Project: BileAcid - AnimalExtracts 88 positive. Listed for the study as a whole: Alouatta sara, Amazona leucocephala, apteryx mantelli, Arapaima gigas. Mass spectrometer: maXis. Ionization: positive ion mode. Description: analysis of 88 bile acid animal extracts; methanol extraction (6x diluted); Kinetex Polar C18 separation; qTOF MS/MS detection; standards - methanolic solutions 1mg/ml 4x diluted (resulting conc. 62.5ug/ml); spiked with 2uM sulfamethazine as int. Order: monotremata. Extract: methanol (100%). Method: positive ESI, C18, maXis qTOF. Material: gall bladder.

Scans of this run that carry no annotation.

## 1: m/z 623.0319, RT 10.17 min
331.9545 11
351.9611 8
353.9566 7
393.9711 19
413.9779 15
415.9725 13
455.9859 15
457.9799 7
475.9923 23
477.9897 33
540.0064 97
541.0078 12
558.0168 32
623.0325 100

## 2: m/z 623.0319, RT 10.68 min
289.9425 8
331.9512 14
351.9572 11
393.9695 35
413.9789 13
415.9742 13
455.9846 24
457.9886 9
475.9941 25
477.9889 37
540.0062 100
541.0140 14
558.0151 51
623.0325 87

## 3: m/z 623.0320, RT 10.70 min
291.9412 8
331.9540 10
351.9591 15
393.9699 29
413.9773 17
415.9693 14
455.9849 22
475.9933 28
477.9910 41
540.0070 90
541.0041 12
558.0203 37
621.4258 9
623.0305 100

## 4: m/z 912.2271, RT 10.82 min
225.0436 45
239.0943 100
299.0621 83
300.0623 51
301.0594 45
355.0697 70
356.0702 64
357.0704 89
359.0288 63
360.0275 40
361.0282 51
430.0889 42
431.0857 49
912.2137 50

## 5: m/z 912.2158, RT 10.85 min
167.0552 45
239.0937 100
241.0936 46
299.0624 52
301.0625 38
355.0716 91
356.0714 61
357.0671 55
359.0330 50
361.0251 47
429.0904 39
430.0879 51
431.0882 50
912.2145 48

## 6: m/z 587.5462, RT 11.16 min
133.9751 5
180.1115 6
217.0451 5
303.9193 5
558.0102 7
587.5470 100

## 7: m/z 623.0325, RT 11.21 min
125.9909 10
311.9518 10
329.9541 11
331.9527 16
351.9601 13
393.9713 36
415.9705 20
455.9882 48
475.9973 27
477.9894 50
540.0054 100
541.0076 23
558.0226 34
623.0331 97

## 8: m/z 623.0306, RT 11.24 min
289.9387 12
331.9563 23
333.9458 12
351.9570 11
393.9695 25
415.9756 16
455.9873 15
475.9975 31
477.9903 43
479.0003 10
540.0042 100
541.0031 9
558.0156 18
623.0339 94

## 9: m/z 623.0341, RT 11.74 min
267.9382 9
269.9334 10
289.9453 11
351.9596 12
393.9674 26
413.9750 18
415.9736 18
455.9862 24
475.9917 23
477.9901 40
540.0068 69
540.9993 20
558.0177 27
623.0336 100

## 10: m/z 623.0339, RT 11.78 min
185.9482 8
289.9411 16
331.9501 9
393.9702 16
413.9773 12
415.9688 10
455.9866 18
475.9893 29
477.9917 31
540.0043 92
541.0063 12
558.0104 20
621.4263 9
623.0294 100

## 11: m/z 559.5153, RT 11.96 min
185.0258 5
287.1307 6
423.2175 5
557.3849 9
557.4355 8
559.5186 100

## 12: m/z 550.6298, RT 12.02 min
226.9489 5
282.2870 5
550.6310 100
